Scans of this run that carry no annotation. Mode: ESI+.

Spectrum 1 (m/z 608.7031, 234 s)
	89.0604 : 100
	102.0715 : 19
	117.0899 : 16
	133.0838 : 55
	134.0902 : 17
	146.0943 : 34
	155.0986 : 31
	177.1148 : 43
	199.1251 : 31
	221.1371 : 26
	243.1487 : 33
	245.1390 : 18
	309.1903 : 16
	606.0045 : 35

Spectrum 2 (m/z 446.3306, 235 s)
	128.0661 : 7
	161.1318 : 6
	166.0955 : 4
	273.2220 : 5
	428.0477 : 4
	428.3152 : 100
	429.3187 : 33
	430.3329 : 17
	446.3279 : 24

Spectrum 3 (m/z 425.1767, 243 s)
	117.0910 : 9
	175.1355 : 6
	176.1390 : 5
	181.1225 : 6
	223.1287 : 5
	291.2186 : 5
	305.1472 : 7
	323.7607 : 5
	365.1582 : 25
	388.3907 : 5
	406.2582 : 5
	416.7651 : 5
	423.2043 : 7
	425.1768 : 100

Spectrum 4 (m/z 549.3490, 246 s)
	181.0565 : 11
	199.1322 : 52
	233.1267 : 13
	240.1153 : 14
	290.1743 : 11
	299.1772 : 45
	300.1845 : 100
	301.1894 : 14
	352.2414 : 12
	425.2685 : 22
	426.2827 : 12
	547.3182 : 25
	547.4098 : 14
	549.3414 : 33

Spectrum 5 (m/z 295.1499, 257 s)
	79.0433 : 13
	135.1147 : 7
	153.1250 : 20
	183.0286 : 8
	199.1528 : 7
	225.1432 : 9
	233.0692 : 8
	235.1312 : 24
	236.1344 : 7
	237.1110 : 12
	238.1148 : 9
	243.1246 : 8
	293.1761 : 10
	295.1478 : 100

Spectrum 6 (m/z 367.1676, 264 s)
	115.0737 : 10
	120.9958 : 7
	127.0553 : 7
	166.0833 : 8
	187.1119 : 8
	247.1253 : 6
	249.1587 : 6
	253.1803 : 6
	254.0975 : 8
	263.1646 : 14
	306.1768 : 8
	307.1461 : 19
	309.1642 : 8
	367.1726 : 100

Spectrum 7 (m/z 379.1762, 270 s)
	93.0687 : 46
	97.0703 : 55
	121.0837 : 52
	121.0991 : 48
	161.0995 : 52
	171.0093 : 67
	177.1273 : 100
	189.0541 : 45
	261.1515 : 79
	267.0766 : 84
	319.1499 : 79
	321.1713 : 46
	337.1244 : 52
	377.1334 : 57

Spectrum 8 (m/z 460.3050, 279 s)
	119.0880 : 11
	147.1330 : 12
	159.1173 : 10
	198.1385 : 9
	217.1875 : 9
	246.9713 : 8
	277.1729 : 9
	318.1337 : 9
	325.2567 : 31
	335.2603 : 10
	337.2744 : 9
	449.8832 : 8
	458.2773 : 9
	460.2990 : 100

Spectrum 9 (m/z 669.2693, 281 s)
	169.1035 : 18
	187.1485 : 10
	212.9561 : 10
	227.1414 : 13
	259.0934 : 10
	271.9271 : 10
	389.1062 : 10
	470.2573 : 12
	475.9953 : 10
	487.9867 : 10
	549.2296 : 10
	609.2586 : 14
	633.2966 : 11
	669.2692 : 100

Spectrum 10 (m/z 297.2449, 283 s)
	97.0645 : 73
	105.0694 : 92
	109.0656 : 48
	121.0997 : 84
	137.0097 : 52
	171.1336 : 53
	186.9053 : 44
	203.1469 : 55
	235.1419 : 76
	239.1614 : 52
	251.2348 : 45
	274.0555 : 60
	279.2300 : 100
	295.1492 : 69

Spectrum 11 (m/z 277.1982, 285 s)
	93.0686 : 5
	116.9925 : 8
	171.1387 : 100
	172.1436 : 24
	184.1157 : 6
	207.0552 : 6
	215.1298 : 6
	218.9511 : 8
	223.0820 : 8
	236.1414 : 5
	242.1313 : 7
	254.1503 : 9
	259.1674 : 6
	265.1564 : 12

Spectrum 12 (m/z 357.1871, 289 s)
	108.0878 : 5
	110.1005 : 6
	117.0696 : 6
	131.0903 : 6
	146.1022 : 5
	155.0813 : 6
	177.1668 : 5
	187.0531 : 6
	193.1312 : 7
	229.1857 : 6
	328.1729 : 5
	337.2322 : 5
	355.2650 : 31
	357.1893 : 100

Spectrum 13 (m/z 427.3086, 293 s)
	171.1379 : 100
	172.1406 : 14
	409.2776 : 15

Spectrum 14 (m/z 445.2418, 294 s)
	121.1065 : 3
	147.1171 : 2
	173.0753 : 3
	205.1593 : 4
	261.1375 : 5
	303.1941 : 3
	319.1382 : 7
	325.2045 : 3
	393.2778 : 3
	411.2925 : 4
	427.2778 : 3
	429.3003 : 26
	430.3008 : 7
	445.2438 : 100

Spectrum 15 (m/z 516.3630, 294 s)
	133.0845 : 4
	171.1376 : 100
	172.1414 : 10
	497.3322 : 19
	498.3362 : 5
	514.3591 : 26

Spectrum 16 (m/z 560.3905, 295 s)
	89.0593 : 4
	133.0852 : 6
	171.1377 : 100
	172.1410 : 12
	541.3593 : 27
	542.3599 : 8
	558.3851 : 61

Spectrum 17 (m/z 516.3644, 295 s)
	89.0589 : 5
	133.0847 : 4
	171.1376 : 100
	172.1406 : 10
	497.3305 : 21
	498.3348 : 7
	514.3590 : 23

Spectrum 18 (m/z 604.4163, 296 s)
	89.0595 : 8
	133.0851 : 8
	171.1375 : 100
	172.1403 : 10
	585.3837 : 15
	586.3870 : 5
	602.4114 : 59

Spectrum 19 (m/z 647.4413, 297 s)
	89.0591 : 9
	133.0856 : 11
	171.1379 : 100
	172.1409 : 11
	629.4115 : 19
	630.4128 : 5
	647.4411 : 36

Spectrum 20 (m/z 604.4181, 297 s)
	89.0605 : 5
	133.0858 : 7
	171.1374 : 100
	172.1412 : 9
	585.3828 : 18
	602.4113 : 51

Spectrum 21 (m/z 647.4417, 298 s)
	89.0589 : 8
	133.0848 : 7
	171.1377 : 100
	172.1415 : 13
	629.4092 : 13
	630.4170 : 5
	647.4417 : 19

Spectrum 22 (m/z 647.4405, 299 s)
	89.0590 : 6
	133.0847 : 9
	171.1372 : 100
	172.1398 : 11
	177.1117 : 4
	629.4106 : 14
	630.4175 : 4
	647.4414 : 22

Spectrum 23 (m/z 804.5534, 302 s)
	413.2662 : 100
	414.2704 : 26
	804.5449 : 10

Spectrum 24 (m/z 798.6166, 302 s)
	309.2567 : 26
	310.2603 : 6
	337.2518 : 8
	355.2630 : 34
	356.2657 : 7
	373.2737 : 47
	374.2760 : 12
	391.2838 : 89
	392.2879 : 22
	408.3098 : 39
	409.3138 : 11
	413.2665 : 100
	414.2706 : 9
	605.3965 : 6

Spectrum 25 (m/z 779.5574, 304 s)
	145.1008 : 7
	309.2579 : 37
	310.2604 : 9
	325.2511 : 12
	337.2534 : 15
	355.2624 : 48
	356.2658 : 13
	371.2574 : 25
	372.2607 : 10
	373.2735 : 59
	374.2772 : 14
	389.2686 : 15
	391.2844 : 100
	392.2872 : 21

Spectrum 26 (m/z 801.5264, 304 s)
	411.2504 : 100
	412.2533 : 27
	413.2650 : 27
	414.2681 : 7
	799.5129 : 6
	801.5240 : 4

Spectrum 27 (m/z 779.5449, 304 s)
	147.1168 : 9
	309.2576 : 17
	325.2522 : 39
	326.2574 : 10
	337.2517 : 7
	353.2469 : 16
	355.2632 : 19
	371.2576 : 100
	372.2612 : 26
	373.2719 : 23
	389.2683 : 86
	390.2717 : 23
	391.2831 : 39
	392.2885 : 11

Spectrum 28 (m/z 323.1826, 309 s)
	84.0457 : 46
	109.0985 : 48
	119.0858 : 82
	124.1191 : 52
	147.1185 : 54
	178.0771 : 62
	179.0771 : 48
	181.1658 : 62
	200.9363 : 56
	211.0707 : 52
	232.1261 : 46
	261.1491 : 54
	263.1721 : 100
	264.1633 : 85

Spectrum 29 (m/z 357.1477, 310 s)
	97.0991 : 8
	145.0968 : 10
	149.0857 : 7
	153.0902 : 8
	163.1436 : 8
	233.1876 : 8
	238.9401 : 14
	252.0951 : 9
	256.0976 : 8
	285.1888 : 8
	315.1499 : 9
	332.1909 : 12
	355.2491 : 9
	357.1483 : 100

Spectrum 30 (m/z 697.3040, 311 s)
	95.0849 : 8
	120.0938 : 8
	141.0699 : 10
	169.1019 : 12
	171.1185 : 11
	201.1268 : 7
	517.2454 : 8
	518.2429 : 10
	571.8218 : 10
	577.2609 : 9
	607.3616 : 8
	637.2857 : 13
	638.2949 : 11
	697.2965 : 100

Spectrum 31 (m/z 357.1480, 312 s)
	91.0536 : 15
	93.0685 : 8
	145.0991 : 7
	148.1207 : 10
	149.1271 : 5
	173.7977 : 7
	271.0321 : 6
	279.2158 : 5
	281.2314 : 6
	319.2490 : 7
	332.1935 : 16
	333.0027 : 6
	333.2011 : 10
	357.1436 : 100

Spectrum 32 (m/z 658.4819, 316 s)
	117.0909 : 100
	135.1219 : 16
	175.1329 : 72
	185.1517 : 29
	197.1687 : 13
	233.1762 : 58
	291.2209 : 26
	439.1854 : 17
	655.2662 : 14
	655.3240 : 59
	656.3093 : 21
	656.3522 : 20
	656.4087 : 12
	656.4719 : 16

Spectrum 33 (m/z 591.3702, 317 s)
	95.0518 : 5
	177.1095 : 10
	245.2074 : 6
	271.1466 : 7
	405.1617 : 6
	408.6756 : 7
	485.2868 : 5
	514.2620 : 5
	545.3373 : 5
	563.1509 : 5
	572.3977 : 6
	589.3040 : 5
	589.3635 : 12
	591.3721 : 100

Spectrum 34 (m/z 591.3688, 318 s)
	136.9297 : 5
	149.1322 : 7
	155.0671 : 6
	185.0888 : 6
	274.1141 : 7
	323.2574 : 6
	332.9715 : 7
	399.2047 : 6
	424.7448 : 8
	513.1937 : 7
	515.2866 : 6
	588.6481 : 8
	589.3345 : 10
	591.3724 : 100

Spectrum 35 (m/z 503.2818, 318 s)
	119.0878 : 8
	147.1153 : 11
	169.0961 : 8
	185.1048 : 8
	309.2401 : 8
	357.1523 : 7
	357.1837 : 9
	457.2628 : 12
	458.1736 : 11
	467.0432 : 7
	487.2622 : 8
	501.2284 : 9
	501.2958 : 10
	503.2861 : 100

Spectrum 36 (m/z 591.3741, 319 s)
	89.0651 : 10
	147.1165 : 10
	273.2214 : 10
	298.7699 : 11
	453.2581 : 10
	513.2606 : 13
	535.2473 : 9
	561.3369 : 11
	582.2809 : 11
	583.3101 : 14
	588.3815 : 10
	589.3581 : 38
	589.4319 : 9
	591.3713 : 100

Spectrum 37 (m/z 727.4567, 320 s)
	323.2627 : 15
	336.2235 : 8
	358.2778 : 11
	412.2522 : 8
	413.2627 : 48
	414.2706 : 16
	415.2811 : 100
	416.2868 : 22
	433.2935 : 30
	434.2961 : 7
	667.2805 : 8
	693.4818 : 7
	724.3221 : 16
	725.3404 : 16

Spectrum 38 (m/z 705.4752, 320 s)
	207.1379 : 5
	221.1521 : 6
	227.1819 : 5
	319.2439 : 5
	337.2521 : 20
	339.2643 : 7
	355.2643 : 53
	356.2664 : 28
	357.2773 : 100
	358.2817 : 24
	359.2823 : 8
	373.2726 : 66
	374.2729 : 18
	375.2871 : 15

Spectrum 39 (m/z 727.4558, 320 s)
	323.2659 : 4
	405.1678 : 4
	410.3292 : 6
	413.2673 : 100
	414.2691 : 25
	415.2801 : 60
	416.2861 : 11
	417.2881 : 8
	433.2893 : 23
	724.4249 : 4
	725.3313 : 17

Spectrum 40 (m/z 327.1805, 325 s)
	81.0737 : 100
	85.1022 : 54
	91.0542 : 50
	95.0854 : 52
	147.1145 : 50
	189.1689 : 98
	192.9810 : 65
	211.0675 : 50
	213.1684 : 65
	255.1116 : 67
	267.1919 : 52
	307.1245 : 89
	307.1886 : 50
	309.2856 : 57

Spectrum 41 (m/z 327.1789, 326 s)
	95.0872 : 9
	113.0604 : 7
	129.0704 : 8
	131.0848 : 16
	135.1239 : 8
	149.1300 : 9
	160.0134 : 7
	167.0192 : 7
	186.0279 : 7
	237.1719 : 8
	291.1919 : 7
	310.2529 : 10
	325.1573 : 12
	327.1762 : 100

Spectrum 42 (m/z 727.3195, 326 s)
	155.0841 : 15
	183.1159 : 11
	184.1200 : 11
	283.2064 : 14
	413.2651 : 12
	485.2515 : 11
	605.2917 : 26
	607.2640 : 11
	665.3123 : 12
	666.3188 : 10
	667.2913 : 20
	668.2946 : 13
	725.3403 : 100
	727.3188 : 82

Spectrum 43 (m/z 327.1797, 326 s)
	91.0552 : 9
	119.0840 : 5
	131.0868 : 5
	132.9867 : 5
	145.9636 : 7
	165.1245 : 5
	165.1666 : 6
	171.0053 : 6
	173.9964 : 6
	185.0273 : 7
	207.1803 : 5
	251.0541 : 8
	325.1632 : 7
	327.1784 : 100

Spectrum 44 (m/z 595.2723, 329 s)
	89.0598 : 11
	91.0551 : 7
	137.1325 : 8
	145.0996 : 8
	168.0209 : 9
	170.1044 : 7
	171.1339 : 8
	177.1069 : 11
	339.2495 : 8
	473.2543 : 7
	475.2189 : 10
	535.2463 : 11
	592.3394 : 9
	595.2774 : 100

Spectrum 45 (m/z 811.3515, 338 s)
	119.0877 : 32
	145.1064 : 44
	199.1467 : 33
	199.1692 : 72
	200.1703 : 31
	201.1302 : 31
	321.1794 : 33
	631.3008 : 41
	632.3056 : 33
	691.3286 : 57
	692.3431 : 36
	751.3466 : 100
	807.5505 : 50
	808.5378 : 36

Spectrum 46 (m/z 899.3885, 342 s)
	165.0701 : 13
	185.1363 : 16
	201.1053 : 10
	215.1360 : 9
	271.1214 : 9
	295.2149 : 11
	778.3796 : 13
	779.3536 : 12
	793.1553 : 10
	837.3826 : 18
	838.4068 : 15
	839.3676 : 9
	897.4050 : 100
	899.3958 : 98

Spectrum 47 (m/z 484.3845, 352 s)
	85.0989 : 6
	89.0583 : 53
	117.0879 : 7
	133.0856 : 18
	177.1124 : 20
	221.1390 : 6
	229.2187 : 8
	273.2394 : 10
	327.2031 : 25
	328.2050 : 7
	467.3611 : 100
	468.3642 : 25
	469.3626 : 8
	484.3882 : 79

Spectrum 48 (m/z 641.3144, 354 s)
	89.0593 : 14
	133.0876 : 22
	203.1444 : 15
	213.1857 : 100
	297.2384 : 25
	329.1849 : 19
	401.2298 : 17
	526.2493 : 15
	581.2796 : 14
	585.3342 : 14
	621.1581 : 13
	638.4401 : 15
	639.3390 : 41
	639.4091 : 13

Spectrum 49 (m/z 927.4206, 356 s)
	133.0948 : 10
	486.2940 : 10
	565.3077 : 13
	627.3155 : 13
	685.3610 : 11
	687.3687 : 14
	826.5529 : 16
	865.4197 : 15
	866.4222 : 12
	867.3853 : 10
	868.3889 : 11
	923.4513 : 10
	925.4451 : 100
	927.4204 : 98

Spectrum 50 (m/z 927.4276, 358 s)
	365.2454 : 8
	627.3253 : 16
	685.3732 : 7
	686.3635 : 8
	747.3461 : 10
	805.4048 : 11
	826.5604 : 11
	867.3954 : 17
	867.4498 : 7
	868.4263 : 12
	923.4552 : 8
	923.5516 : 9
	925.4451 : 75
	927.4185 : 100

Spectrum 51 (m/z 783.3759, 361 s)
	221.1395 : 7
	543.2996 : 12
	601.3197 : 7
	603.3203 : 11
	663.3488 : 12
	721.3727 : 9
	722.3903 : 10
	723.3444 : 15
	724.3624 : 10
	779.3741 : 10
	780.3885 : 6
	780.5446 : 7
	781.4011 : 96
	783.3788 : 100

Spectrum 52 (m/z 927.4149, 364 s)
	199.1505 : 5
	225.1679 : 6
	237.1546 : 5
	305.2263 : 11
	525.3298 : 5
	807.3705 : 5
	865.4231 : 9
	867.4044 : 15
	868.3897 : 6
	923.5262 : 6
	923.5762 : 7
	924.0905 : 6
	925.4447 : 46
	927.4197 : 100

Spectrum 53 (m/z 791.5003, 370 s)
	89.0594 : 10
	133.0855 : 19
	177.1114 : 7
	227.2004 : 100
	228.2039 : 14
	247.2070 : 5
	773.5253 : 7
	788.5235 : 11
	789.0225 : 9
	789.5229 : 7
	791.4990 : 20

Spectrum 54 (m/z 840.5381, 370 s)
	89.0585 : 1
	177.1109 : 2
	227.2015 : 5
	228.2044 : 3
	639.3592 : 3
	836.5888 : 4
	837.5040 : 9
	837.5895 : 1
	838.0081 : 7
	838.5093 : 6
	839.0055 : 3
	840.5381 : 100

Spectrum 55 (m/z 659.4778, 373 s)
	89.0598 : 6
	133.0854 : 7
	227.2005 : 100
	228.2038 : 14
	641.4481 : 11
	642.4498 : 4
	659.4777 : 17

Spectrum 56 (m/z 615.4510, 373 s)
	89.0595 : 5
	133.0853 : 6
	227.2004 : 100
	228.2034 : 15
	597.4221 : 14
	598.4257 : 4
	615.4509 : 16

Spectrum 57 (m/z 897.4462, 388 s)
	89.0574 : 5
	185.1336 : 5
	597.3425 : 5
	715.4068 : 8
	717.3781 : 5
	777.4028 : 5
	835.4453 : 7
	836.4474 : 7
	837.4258 : 8
	893.5648 : 6
	894.4739 : 6
	895.4648 : 52
	895.6009 : 7
	897.4506 : 100

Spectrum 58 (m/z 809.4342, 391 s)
	309.2542 : 13
	451.2892 : 14
	511.3008 : 24
	571.3207 : 34
	629.3655 : 14
	631.3418 : 15
	749.4034 : 29
	751.3889 : 41
	752.3954 : 16
	805.5289 : 35
	806.4634 : 17
	806.5324 : 23
	807.4659 : 19
	809.4300 : 100

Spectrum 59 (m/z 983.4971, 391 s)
	159.1170 : 12
	503.3293 : 9
	621.3690 : 11
	623.3509 : 13
	683.3893 : 17
	921.4787 : 11
	922.4938 : 12
	923.4565 : 24
	924.4872 : 12
	979.4856 : 11
	979.5483 : 9
	980.4986 : 10
	981.5100 : 100
	983.4864 : 98

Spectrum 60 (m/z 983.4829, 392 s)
	173.1339 : 9
	177.1162 : 8
	683.3785 : 12
	741.4282 : 12
	803.4211 : 15
	804.4219 : 10
	862.4673 : 14
	921.4953 : 16
	923.4508 : 17
	924.4551 : 10
	979.5023 : 13
	981.5067 : 79
	981.6312 : 10
	983.4905 : 100

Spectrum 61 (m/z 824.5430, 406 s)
	255.2322 : 2
	256.2354 : 3
	257.2397 : 2
	595.3275 : 3
	820.5870 : 2
	824.5430 : 100

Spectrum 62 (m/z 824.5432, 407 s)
	255.2312 : 2
	256.2328 : 4
	595.3325 : 2
	820.5891 : 2
	821.5903 : 1
	824.5432 : 100

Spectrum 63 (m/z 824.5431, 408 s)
	255.2309 : 3
	256.2340 : 3
	595.3290 : 3
	820.5886 : 3
	821.5930 : 1
	824.5439 : 100

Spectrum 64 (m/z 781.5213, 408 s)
	779.5141 : 100
	781.5224 : 10

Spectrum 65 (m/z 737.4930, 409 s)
	735.4875 : 100
	737.4924 : 10

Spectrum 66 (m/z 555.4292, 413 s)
	133.0860 : 4
	255.2319 : 100
	256.2350 : 19
	537.3999 : 17
	538.3997 : 5
	555.4280 : 7

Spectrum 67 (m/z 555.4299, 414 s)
	133.0864 : 4
	255.2314 : 100
	256.2351 : 16
	537.3996 : 25
	538.4051 : 8
	555.4282 : 10

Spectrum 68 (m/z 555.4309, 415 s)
	255.2314 : 100
	256.2346 : 16
	537.4005 : 15
	538.4027 : 5
	555.4296 : 7

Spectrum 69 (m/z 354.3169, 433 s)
	81.0312 : 7
	97.0670 : 7
	107.0869 : 8
	127.1118 : 8
	147.1140 : 13
	287.2861 : 7
	295.1507 : 9
	311.2754 : 8
	313.2880 : 15
	331.3007 : 100
	332.3109 : 18
	333.2956 : 7
	352.2274 : 7
	354.3171 : 40

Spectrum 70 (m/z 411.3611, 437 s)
	111.0808 : 24
	161.1331 : 37
	189.1605 : 49
	190.1651 : 38
	193.1563 : 23
	195.1184 : 40
	203.1837 : 38
	218.1954 : 25
	219.2144 : 26
	258.8175 : 24
	307.2625 : 25
	392.3343 : 25
	409.2879 : 23
	411.3665 : 100

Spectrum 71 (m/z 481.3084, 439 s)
	89.0600 : 13
	109.0990 : 3
	133.0858 : 16
	177.1101 : 7
	221.1394 : 7
	239.2383 : 3
	283.2625 : 62
	284.2673 : 15
	479.3342 : 4
	481.3080 : 100

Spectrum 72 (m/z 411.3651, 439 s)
	99.0053 : 53
	105.0698 : 53
	123.1153 : 87
	133.0998 : 79
	139.9830 : 52
	147.1226 : 63
	156.9950 : 61
	205.1968 : 58
	280.7875 : 52
	353.1983 : 61
	367.1837 : 68
	393.3561 : 84
	394.0443 : 66
	394.3521 : 100

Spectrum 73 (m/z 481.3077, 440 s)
	87.0435 : 2
	89.0592 : 12
	133.0852 : 9
	177.1122 : 5
	221.1385 : 4
	239.2338 : 3
	265.1717 : 2
	283.2624 : 46
	284.2661 : 9
	285.2669 : 2
	481.3071 : 100

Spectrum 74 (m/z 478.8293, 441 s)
	89.0588 : 16
	133.0876 : 16
	177.1107 : 10
	210.1318 : 8
	232.1354 : 9
	239.2326 : 6
	255.2388 : 18
	256.2455 : 6
	283.2631 : 100
	284.2635 : 18
	297.1944 : 5
	377.2158 : 7
	470.3201 : 7
	471.8199 : 6

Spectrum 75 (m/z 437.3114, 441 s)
	87.0424 : 7
	89.0584 : 28
	98.9837 : 26
	100.9871 : 6
	109.1010 : 10
	124.1158 : 7
	133.0847 : 22
	239.2394 : 22
	265.1027 : 6
	283.2659 : 100
	284.2663 : 14
	360.1954 : 6
	378.2695 : 17
	435.3095 : 15

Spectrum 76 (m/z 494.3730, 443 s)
	133.0857 : 11
	136.1028 : 9
	177.1097 : 8
	184.9879 : 10
	221.1393 : 10
	255.1501 : 8
	255.2309 : 100
	256.2382 : 15
	283.2628 : 22
	284.2672 : 8
	309.1622 : 10
	316.8945 : 8
	435.3162 : 10
	449.3693 : 20

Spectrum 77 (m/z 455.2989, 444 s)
	80.0508 : 3
	98.9841 : 3
	123.1160 : 2
	133.0814 : 2
	255.2292 : 3
	265.8648 : 2
	283.2604 : 12
	297.1701 : 2
	308.2694 : 2
	370.2790 : 3
	395.7255 : 2
	453.2834 : 3
	453.3279 : 4
	455.2986 : 100

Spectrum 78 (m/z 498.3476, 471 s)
	79.0552 : 5
	89.0608 : 30
	131.0691 : 7
	133.0883 : 25
	155.0991 : 14
	221.1388 : 8
	311.2957 : 100
	312.2970 : 14
	313.3003 : 10
	380.4341 : 6
	495.3262 : 23
	495.8182 : 16
	495.9995 : 6
	496.3257 : 14

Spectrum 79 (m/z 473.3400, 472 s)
	89.0577 : 14
	133.0849 : 24
	155.0992 : 11
	171.1399 : 23
	177.1062 : 9
	178.1514 : 10
	199.1742 : 9
	200.1746 : 7
	263.0445 : 10
	311.2938 : 100
	312.2998 : 55
	313.2772 : 9
	470.3513 : 14
	471.3312 : 30

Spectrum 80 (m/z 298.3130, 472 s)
	83.0836 : 4
	97.0987 : 5
	117.0122 : 7
	123.0676 : 3
	187.1468 : 5
	221.2302 : 4
	254.2739 : 5
	256.1945 : 4
	256.2637 : 73
	257.2669 : 23
	298.3107 : 100

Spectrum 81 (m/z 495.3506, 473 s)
	89.0588 : 9
	90.0633 : 5
	133.0847 : 21
	134.0911 : 5
	177.1122 : 7
	221.1371 : 5
	267.2694 : 4
	311.2939 : 100
	312.3014 : 19

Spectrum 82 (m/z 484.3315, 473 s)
	89.0622 : 11
	111.1106 : 4
	152.1342 : 5
	166.0919 : 4
	210.0858 : 6
	227.1961 : 5
	311.2949 : 100
	312.2996 : 40
	351.2169 : 8
	421.2353 : 4
	481.2780 : 4
	481.3419 : 7
	482.3718 : 8

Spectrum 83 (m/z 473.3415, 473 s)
	89.0601 : 34
	117.0909 : 6
	133.0853 : 32
	171.1370 : 12
	177.1126 : 14
	219.1239 : 9
	221.1337 : 12
	227.1993 : 23
	277.2179 : 7
	311.2916 : 100
	312.3002 : 10
	313.3017 : 9
	470.3531 : 7
	471.3234 : 10

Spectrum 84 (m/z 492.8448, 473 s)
	87.0428 : 4
	89.0596 : 24
	95.0848 : 5
	133.0834 : 16
	177.1123 : 10
	199.1255 : 9
	221.1342 : 8
	227.2027 : 6
	283.2692 : 4
	311.2920 : 100
	312.2936 : 8

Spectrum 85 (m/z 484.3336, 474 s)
	99.0479 : 5
	133.0847 : 7
	166.0884 : 7
	268.2732 : 5
	293.1991 : 5
	311.2938 : 100
	312.2967 : 25
	314.3031 : 7
	377.2127 : 7
	481.2752 : 4
	481.3475 : 8

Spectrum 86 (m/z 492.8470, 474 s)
	81.0666 : 8
	89.0577 : 21
	131.0673 : 6
	133.0876 : 35
	135.1166 : 6
	164.1080 : 7
	173.0815 : 6
	177.1106 : 10
	199.1247 : 12
	201.1096 : 5
	283.1684 : 7
	311.2949 : 100
	312.2929 : 21
	313.3050 : 6

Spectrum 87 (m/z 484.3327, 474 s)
	87.0403 : 4
	89.0597 : 5
	99.0795 : 4
	115.1080 : 6
	133.0856 : 11
	166.0906 : 6
	221.1414 : 7
	254.1408 : 5
	261.8751 : 4
	267.2667 : 9
	311.2545 : 6
	311.2936 : 100
	312.2965 : 30
	351.1996 : 8

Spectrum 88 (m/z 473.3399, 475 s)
	89.0586 : 24
	117.0910 : 5
	133.0850 : 25
	175.0942 : 5
	175.1328 : 9
	177.1102 : 28
	265.1683 : 5
	283.2656 : 11
	311.2948 : 100
	312.2947 : 22
	471.3351 : 12

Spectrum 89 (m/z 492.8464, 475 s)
	89.0593 : 31
	98.9828 : 6
	113.0606 : 6
	133.0851 : 32
	143.1165 : 7
	171.1410 : 4
	177.1164 : 13
	183.1759 : 4
	217.0731 : 4
	221.1375 : 11
	311.2385 : 5
	311.2944 : 100
	312.3011 : 13
	455.3310 : 7

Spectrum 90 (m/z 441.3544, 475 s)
	95.0161 : 9
	95.0830 : 8
	105.0701 : 6
	123.1197 : 8
	125.0947 : 7
	175.1468 : 7
	247.1628 : 6
	285.2510 : 7
	293.9921 : 8
	311.2949 : 23
	361.2948 : 8
	382.3412 : 6
	439.5110 : 14
	441.3506 : 100

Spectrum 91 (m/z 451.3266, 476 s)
	89.0597 : 29
	95.0844 : 8
	133.0856 : 49
	177.0881 : 8
	177.1105 : 17
	183.1728 : 13
	217.1909 : 7
	276.1619 : 11
	311.2934 : 100
	312.2971 : 34
	362.2713 : 9
	389.9439 : 8
	397.2490 : 8
	435.1930 : 10

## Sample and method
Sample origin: Homo sapiens
Acquired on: maXis
Study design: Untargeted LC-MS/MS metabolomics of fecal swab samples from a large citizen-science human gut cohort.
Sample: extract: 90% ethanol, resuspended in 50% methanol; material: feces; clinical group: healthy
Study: AmericanGut3K dataset
